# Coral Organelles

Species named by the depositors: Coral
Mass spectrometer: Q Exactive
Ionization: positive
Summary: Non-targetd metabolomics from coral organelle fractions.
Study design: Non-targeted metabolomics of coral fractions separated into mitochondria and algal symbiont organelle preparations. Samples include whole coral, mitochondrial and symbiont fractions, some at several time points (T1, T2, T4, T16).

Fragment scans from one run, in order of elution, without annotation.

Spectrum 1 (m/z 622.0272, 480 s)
125.992:1 274.933:1 287.945:1 289.945:1 329.954:1 331.953:2 333.949:1 351.959:2 353.955:1 373.963:1 393.968:3 395.965:1 413.976:2 415.970:3 455.987:4 457.982:1 475.991:4 477.988:7 540.005:17 541.007:2 558.018:5 622.030:100

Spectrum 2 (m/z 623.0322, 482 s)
267.939:4 269.933:5 287.944:7 289.941:9 311.945:4 331.951:12 351.956:11 353.952:5 373.964:4 393.969:27 395.966:4 413.975:15 415.973:13 455.987:22 457.984:7 475.991:23 477.988:47 478.980:6 540.005:97 541.010:13 558.014:36 623.031:100

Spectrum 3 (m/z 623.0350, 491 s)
125.992:5 269.936:5 287.946:4 289.940:8 291.937:5 311.949:5 329.955:4 331.951:12 333.947:5 351.961:8 393.970:25 413.975:13 415.970:16 455.986:19 457.979:5 475.994:23 477.987:36 478.986:5 540.005:100 541.011:12 558.015:32 623.031:78

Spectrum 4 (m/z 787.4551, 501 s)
159.121:3 185.102:3 186.127:3 207.065:2 267.825:2 284.808:3 300.869:2 301.961:2 304.046:2 347.127:3 355.038:3 384.239:2 405.230:2 405.252:2 406.238:2 416.247:3 437.302:2 451.282:2 451.331:2 496.379:2 548.262:2 787.463:100

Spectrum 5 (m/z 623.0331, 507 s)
287.945:5 289.942:9 290.926:6 291.939:6 331.954:9 351.959:8 352.949:7 353.957:4 373.960:5 393.971:19 413.976:13 415.966:13 455.986:25 457.982:7 475.991:21 477.987:38 478.991:7 540.004:99 541.007:11 558.015:30 559.021:6 623.031:100

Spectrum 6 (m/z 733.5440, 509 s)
135.091:1 147.003:1 162.903:1 177.076:1 180.148:1 191.109:1 259.130:1 279.079:1 284.815:1 308.252:1 308.294:1 359.343:1 383.212:1 397.147:1 434.164:1 500.453:1 533.313:1 643.406:1 644.313:1 667.488:1 677.517:1 733.545:100

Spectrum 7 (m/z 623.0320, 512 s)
289.942:10 331.952:13 333.949:5 351.959:12 353.953:7 373.961:5 391.973:5 393.968:20 395.961:6 413.975:18 415.971:12 416.955:5 455.987:24 457.980:6 475.992:26 477.988:41 478.993:4 540.005:100 541.008:13 558.013:35 559.015:5 623.031:95

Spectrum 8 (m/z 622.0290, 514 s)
269.935:1 289.943:1 290.927:1 331.952:3 333.950:1 351.958:2 353.954:2 373.964:1 393.968:4 395.963:1 413.979:3 415.971:3 455.987:4 457.980:1 475.991:4 477.989:7 478.995:1 540.005:16 541.011:2 558.017:6 559.018:1 622.029:100

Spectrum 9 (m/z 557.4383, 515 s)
129.070:5 141.074:6 151.108:5 161.128:10 163.907:5 193.069:5 291.197:5 329.184:5 330.816:5 387.168:5 435.222:5 488.409:5 516.459:5 555.394:5 557.435:100

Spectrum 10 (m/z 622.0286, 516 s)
269.934:1 287.946:1 289.941:2 290.923:1 291.933:1 292.923:1 331.952:2 333.947:1 351.959:2 373.963:1 393.970:4 395.964:1 413.976:2 415.970:2 455.987:3 457.980:1 475.992:4 477.989:7 540.006:16 541.010:2 558.018:5 622.030:100

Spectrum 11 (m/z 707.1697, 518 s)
223.063:8 224.067:4 225.045:5 226.042:2 285.010:4 286.009:4 287.008:4 299.065:3 300.062:6 301.061:6 355.069:8 356.074:6 357.067:10 358.066:5 359.031:2 359.065:2 360.030:3 361.025:7 362.031:2 374.093:2 431.084:2 707.169:100

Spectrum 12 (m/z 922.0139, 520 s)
115.077:6 149.132:6 196.097:6 245.001:7 283.110:6 285.812:7 288.135:8 298.085:6 342.780:6 363.089:7 385.276:6 418.753:6 443.314:6 533.317:6 757.394:7 793.500:6 922.006:100

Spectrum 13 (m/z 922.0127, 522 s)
135.079:5 178.951:7 197.104:6 222.145:5 252.961:6 284.813:7 312.188:6 313.286:5 327.150:6 352.781:5 368.746:6 427.352:6 451.253:5 454.255:6 657.424:5 922.015:100

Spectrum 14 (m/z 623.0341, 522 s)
289.942:8 291.937:6 331.952:15 333.948:5 349.960:5 351.959:13 352.943:5 353.956:6 373.963:6 393.968:26 413.973:15 415.972:14 455.986:23 457.980:6 475.989:24 477.987:38 478.984:5 540.003:100 541.006:16 558.016:34 559.027:5 623.031:98

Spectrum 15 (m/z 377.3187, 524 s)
131.088:7 156.091:9 157.104:8 159.111:8 169.097:8 171.119:11 173.093:6 183.116:11 197.139:6 209.134:10 211.150:8 213.122:8 213.160:7 223.141:7 224.152:9 240.149:7 241.154:9 252.185:7 267.171:18 268.179:100 269.182:7 321.254:9

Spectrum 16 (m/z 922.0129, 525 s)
109.104:4 197.081:5 251.079:5 255.120:4 283.231:6 284.816:6 325.196:5 361.125:5 406.369:5 418.990:5 437.177:5 578.521:5 701.054:4 922.012:100

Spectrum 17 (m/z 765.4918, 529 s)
139.111:5 155.101:6 173.127:7 177.110:6 185.103:7 190.901:11 197.082:7 224.097:6 226.996:7 261.149:6 265.140:8 268.814:7 269.822:6 284.810:16 319.186:7 340.071:7 430.342:7 542.361:8 609.295:7 721.504:8 722.546:8 765.495:100

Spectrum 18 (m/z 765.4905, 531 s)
116.077:6 159.119:7 161.028:6 167.110:7 181.951:5 190.902:15 246.229:7 247.138:6 261.088:5 268.106:6 285.139:6 332.087:6 334.256:6 347.242:7 390.228:8 414.929:5 425.738:6 430.289:7 499.276:5 705.478:8 763.548:7 765.493:100

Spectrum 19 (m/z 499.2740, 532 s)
163.102:4 263.166:5 310.118:5 322.178:5 441.221:7 497.388:6 499.274:100

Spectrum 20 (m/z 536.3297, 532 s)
147.121:5 253.041:76 254.048:9 271.051:6 282.278:7 283.283:4 284.282:1 299.298:1 309.103:100 310.109:15 311.102:2 327.112:3 350.132:3 365.167:89 366.173:10 367.169:2 383.185:4 421.230:12 422.235:3 464.331:1 499.252:2 515.246:2

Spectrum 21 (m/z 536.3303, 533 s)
126.068:5 135.128:5 248.778:4 253.044:100 254.049:11 254.116:5 256.102:4 281.157:5 281.300:7 282.279:41 283.291:7 299.302:7 309.106:87 310.111:16 311.122:4 318.789:10 333.135:4 365.113:5 365.168:84 366.170:14 408.192:5 499.281:7

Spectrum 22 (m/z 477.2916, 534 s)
105.073:7 137.055:5 151.083:5 151.109:7 161.130:5 171.013:9 177.013:6 189.162:7 193.087:5 209.082:7 237.108:6 251.048:9 253.041:100 253.162:4 254.038:6 263.206:5 271.051:5 309.103:51 310.104:15 365.171:9 366.177:5 441.310:4

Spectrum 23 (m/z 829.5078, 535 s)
126.108:1 181.055:1 199.136:6 200.116:2 201.083:2 202.077:2 203.175:2 279.117:2 284.809:2 313.248:2 321.246:2 368.372:2 369.969:2 419.243:3 433.271:2 456.134:1 463.357:2 634.383:2 662.534:2 825.516:2 827.558:2 829.511:100

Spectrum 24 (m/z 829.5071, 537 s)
127.056:4 139.082:5 164.918:9 191.176:4 198.107:4 199.138:5 231.117:5 328.143:5 332.091:4 379.288:4 389.199:5 391.211:5 521.264:4 570.409:4 632.399:5 654.490:5 829.511:100

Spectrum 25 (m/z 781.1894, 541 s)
150.056:4 167.054:6 223.061:5 224.066:5 225.053:4 268.821:4 285.007:10 286.007:8 297.079:4 299.061:12 300.062:9 301.053:7 341.025:5 355.072:12 356.068:22 357.069:13 358.066:8 359.027:15 360.030:8 371.101:8 373.108:4 781.189:100

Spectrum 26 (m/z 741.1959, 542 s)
147.066:5 149.046:11 150.048:6 167.055:31 190.898:5 225.040:25 239.094:19 240.092:6 281.051:11 285.007:7 299.060:100 300.064:14 301.063:10 341.016:6 344.979:19 355.069:12 359.026:40 360.024:8 415.036:18 416.035:12 417.033:5 429.077:5

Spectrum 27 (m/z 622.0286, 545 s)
125.994:1 248.975:1 274.931:1 289.943:2 329.959:1 331.952:2 351.962:1 352.939:1 353.951:1 373.961:1 393.969:5 413.978:3 415.973:2 455.987:4 457.988:1 475.994:4 477.986:7 478.986:1 540.006:14 541.006:2 558.016:6 622.029:100

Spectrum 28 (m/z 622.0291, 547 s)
125.992:1 269.937:1 287.948:1 289.942:2 290.930:2 291.934:1 329.960:1 331.953:3 351.959:1 353.955:1 373.965:1 393.969:4 413.975:2 415.970:2 455.987:3 457.975:1 475.993:4 477.988:6 540.004:17 541.011:2 558.014:5 622.028:100

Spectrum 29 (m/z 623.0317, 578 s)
125.993:8 248.985:7 289.943:9 290.930:7 291.937:8 309.950:6 331.954:17 333.953:6 351.960:13 353.956:7 393.969:37 413.976:19 415.976:17 455.985:21 457.984:10 475.992:30 477.001:5 477.987:51 540.003:96 541.014:13 558.018:35 623.034:100

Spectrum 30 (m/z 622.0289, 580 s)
227.989:1 247.932:1 287.948:1 289.942:1 290.926:2 291.935:1 331.952:2 351.962:1 373.957:1 393.971:4 413.978:4 415.971:4 455.987:4 457.983:1 475.992:5 477.990:7 478.988:1 540.004:18 541.010:2 558.014:6 602.019:1 622.028:100

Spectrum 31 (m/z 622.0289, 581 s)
274.934:1 287.942:1 289.939:2 331.953:2 333.946:1 349.963:1 351.961:2 353.958:2 373.971:1 393.970:4 413.975:3 415.971:3 455.986:4 457.979:2 475.993:6 477.989:6 520.004:1 540.005:18 541.016:2 558.016:6 559.021:1 622.029:100

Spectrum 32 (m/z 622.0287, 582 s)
248.983:1 269.937:1 289.945:2 311.947:1 329.958:1 331.950:2 351.958:2 352.024:1 373.963:1 393.967:5 395.965:1 413.977:3 415.970:2 455.989:4 457.982:2 475.992:4 477.991:7 478.977:1 540.006:14 541.002:1 558.017:4 622.029:100

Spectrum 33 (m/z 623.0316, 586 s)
329.955:9 331.953:11 333.945:7 349.963:9 351.966:7 353.954:9 373.961:8 393.967:29 395.966:11 411.983:7 413.981:20 415.969:16 455.986:24 457.984:8 475.994:29 477.988:34 478.980:7 540.005:100 541.005:15 558.014:30 559.027:7 623.031:91

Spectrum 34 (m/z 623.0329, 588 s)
125.989:6 204.969:5 245.934:8 289.939:8 311.946:8 329.957:7 331.954:17 333.949:6 351.959:12 393.972:30 411.979:6 413.971:16 415.972:23 416.955:9 455.990:24 457.984:9 475.988:21 477.983:40 540.005:100 541.011:12 558.017:31 623.028:83

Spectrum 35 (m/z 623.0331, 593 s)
245.927:5 246.917:6 269.932:7 289.938:9 290.918:8 291.939:8 331.951:15 349.969:6 351.960:9 373.962:7 393.969:30 413.975:18 415.967:13 455.981:22 475.948:6 475.991:18 477.989:29 478.991:8 494.012:8 540.003:100 558.014:24 623.025:90

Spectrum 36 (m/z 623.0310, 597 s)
245.941:10 248.983:10 267.937:14 269.933:9 289.940:9 291.934:8 329.960:12 331.952:13 349.972:7 351.959:21 371.977:8 393.967:25 413.976:16 415.971:10 455.990:15 457.999:8 475.993:27 477.986:45 540.006:100 541.007:15 558.009:33 623.030:97

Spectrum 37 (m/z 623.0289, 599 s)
168.001:7 229.926:9 269.933:13 289.944:28 290.934:8 331.960:17 351.961:15 353.959:7 373.973:7 393.972:40 395.970:7 411.975:7 413.979:34 415.975:9 455.990:19 457.984:8 475.993:21 477.995:44 539.931:10 540.011:100 541.006:15 558.015:43

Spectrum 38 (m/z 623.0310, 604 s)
125.996:8 132.992:7 148.006:10 247.935:7 287.953:9 289.940:9 292.929:12 331.951:11 332.934:9 349.959:7 353.953:14 393.966:32 413.969:19 415.971:26 455.984:32 457.981:12 475.983:24 477.991:38 540.007:100 541.008:11 558.012:18 623.034:97

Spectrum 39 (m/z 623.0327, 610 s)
125.991:13 148.003:11 204.970:15 248.977:10 251.111:11 287.949:13 289.940:19 290.931:12 331.952:28 351.955:21 353.952:11 393.961:33 413.976:39 415.969:13 455.987:26 475.987:36 477.987:32 478.980:11 540.002:100 541.002:11 558.023:37 623.029:78

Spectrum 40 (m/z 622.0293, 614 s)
186.961:2 204.976:2 289.940:3 331.955:5 351.963:3 353.951:3 381.184:2 391.975:2 393.969:2 395.179:3 395.959:2 413.968:3 414.957:2 415.970:3 455.989:4 457.991:3 475.990:7 477.989:7 540.003:17 541.012:2 558.012:9 622.029:100

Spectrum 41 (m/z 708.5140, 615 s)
175.037:2 196.859:2 263.082:2 439.198:11 440.200:5 441.208:3 495.264:100 496.213:4 496.267:23 497.270:2 551.257:4 551.324:95 552.331:28 553.327:7 607.273:2 607.393:56 608.288:3 608.397:32 609.399:5 663.455:35 664.459:19 665.443:3

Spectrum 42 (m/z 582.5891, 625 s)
130.167:2 140.969:2 158.964:3 184.879:2 205.043:2 208.876:2 251.130:2 253.102:2 280.909:2 281.295:20 282.278:100 283.281:9 284.284:4 285.105:2 299.304:31 300.307:3 301.302:2 309.111:2 335.176:2 536.948:2 537.525:4 538.541:5

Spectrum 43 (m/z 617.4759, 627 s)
161.018:3 176.060:3 215.026:3 216.917:5 225.037:3 247.088:3 279.091:3 281.134:3 293.072:2 336.922:2 348.961:3 403.204:3 428.102:2 559.365:4 559.513:100 560.145:3 560.439:3 560.514:21 561.532:6 615.577:12

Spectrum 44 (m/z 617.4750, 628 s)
107.969:10 125.019:5 156.982:5 170.031:5 186.888:5 219.178:4 223.092:4 226.944:4 256.078:4 277.104:4 283.932:5 293.139:4 302.984:4 349.281:6 369.237:4 391.330:4 448.159:4 559.517:100 560.522:49 561.527:6 615.523:5 615.587:11

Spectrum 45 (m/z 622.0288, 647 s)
158.962:3 175.028:3 176.063:8 248.983:3 329.949:4 331.946:3 352.935:3 391.968:4 393.969:6 395.961:3 413.973:5 415.969:7 455.954:4 457.970:4 475.988:4 477.978:11 539.825:3 540.006:21 541.001:4 558.006:7 560.499:3 622.026:100

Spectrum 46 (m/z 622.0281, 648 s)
143.999:2 163.037:2 175.033:2 226.950:2 270.975:3 280.999:2 289.941:3 290.003:2 310.998:3 329.952:3 331.956:3 343.234:2 393.970:3 413.971:4 435.991:2 455.989:4 475.987:6 477.987:7 540.002:19 541.012:3 558.021:7 622.026:100

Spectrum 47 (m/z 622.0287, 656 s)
161.020:5 176.062:4 188.071:3 205.048:3 216.919:3 224.989:3 226.950:9 269.939:5 287.944:6 290.942:4 304.090:3 351.953:3 413.971:7 415.965:4 455.983:6 457.976:4 475.985:5 477.979:3 539.950:4 540.001:17 558.010:8 622.028:100

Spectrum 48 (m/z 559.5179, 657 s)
97.053:6 147.005:10 158.962:17 175.034:14 181.009:6 226.955:7 227.032:5 237.149:6 261.118:6 267.120:5 272.941:5 559.518:100

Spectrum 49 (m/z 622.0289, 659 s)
140.079:3 168.003:3 175.034:3 184.890:2 190.977:3 209.076:2 216.923:3 269.949:3 290.004:3 290.911:2 331.958:6 351.943:4 353.935:2 393.974:4 415.975:4 455.973:6 477.996:10 540.007:15 540.963:4 558.017:7 558.996:2 622.031:100

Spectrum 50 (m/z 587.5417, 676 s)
147.002:8 148.990:6 158.962:13 176.066:6 178.070:6 182.089:6 184.979:7 186.990:6 191.064:6 195.118:7 203.108:8 215.065:6 216.924:10 260.124:7 268.960:8 269.069:6 311.145:8 313.104:6 410.001:6 418.292:7 499.389:7 587.544:100

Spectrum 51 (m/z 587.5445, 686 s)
169.045:5 179.023:5 180.942:4 203.065:6 208.949:4 216.904:4 216.923:6 226.950:5 242.074:4 244.978:5 247.015:4 250.018:4 263.084:5 315.014:4 319.059:5 323.142:4 391.208:6 417.148:4 430.988:4 568.574:4 585.538:4 587.547:100

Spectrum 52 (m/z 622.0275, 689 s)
140.972:4 172.032:4 175.029:8 203.049:4 204.988:4 207.982:5 260.940:4 268.990:4 279.160:5 316.924:4 341.344:4 351.948:6 353.949:4 393.966:9 394.000:5 413.962:4 477.989:9 478.997:4 540.005:12 553.378:5 601.433:4 622.026:100

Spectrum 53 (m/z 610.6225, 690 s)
158.964:12 169.003:6 175.035:5 184.891:6 195.095:5 200.952:7 211.095:5 226.954:6 243.027:5 281.287:22 282.278:100 283.279:15 299.306:36 300.302:13 309.141:5 309.325:23 310.309:78 311.311:12 327.333:35 345.123:6 565.560:8 566.556:8

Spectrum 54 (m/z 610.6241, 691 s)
170.022:4 184.980:4 205.058:6 226.880:3 226.950:4 253.114:4 254.982:4 281.291:20 282.204:4 282.278:100 283.281:16 299.298:25 300.311:3 309.324:16 310.314:62 311.312:19 327.310:5 327.335:16 328.338:9 339.027:3 375.214:4 565.555:4

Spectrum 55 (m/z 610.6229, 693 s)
147.001:3 189.014:4 249.052:3 250.179:4 269.074:4 281.289:31 282.277:100 283.282:13 284.261:3 290.967:3 299.303:37 300.304:9 304.982:3 309.322:23 310.308:83 311.307:12 327.268:5 327.334:36 328.339:9 329.106:3 365.171:3 565.572:10

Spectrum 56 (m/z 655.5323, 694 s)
131.066:6 158.963:11 159.950:5 226.957:9 233.051:5 252.093:6 254.999:7 258.188:5 273.099:8 316.192:7 317.202:6 359.130:6 375.794:6 453.170:7 533.227:6 585.251:6 587.550:100 588.545:32 589.193:7 589.524:5

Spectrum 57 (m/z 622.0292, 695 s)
158.963:5 204.976:5 207.980:4 212.987:4 226.948:10 238.994:5 248.978:11 266.979:4 309.022:6 327.984:4 353.953:5 373.961:4 391.991:4 455.975:4 469.132:5 475.013:4 475.994:5 477.990:5 479.231:5 540.010:16 558.026:5 622.028:100

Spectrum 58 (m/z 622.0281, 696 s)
133.975:4 175.032:5 182.877:4 206.971:5 210.994:4 212.041:4 226.953:8 245.934:4 289.947:9 291.937:4 301.092:4 350.206:5 354.935:4 455.991:5 475.994:8 477.996:8 506.257:4 540.004:16 558.007:4 579.288:4 602.440:4 622.030:100

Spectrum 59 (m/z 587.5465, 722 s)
135.079:6 177.016:6 177.096:6 184.888:12 192.970:5 216.918:5 218.085:7 231.986:5 266.940:5 289.071:5 301.164:6 315.975:6 354.987:6 587.548:100

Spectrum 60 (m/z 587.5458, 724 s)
135.005:6 144.985:6 154.094:7 158.965:19 176.044:7 184.888:11 184.977:7 185.991:6 214.991:6 221.987:6 223.091:5 226.949:10 245.062:5 261.135:6 284.902:5 328.945:5 359.207:6 376.965:6 419.145:8 520.295:6 556.111:6 587.551:100
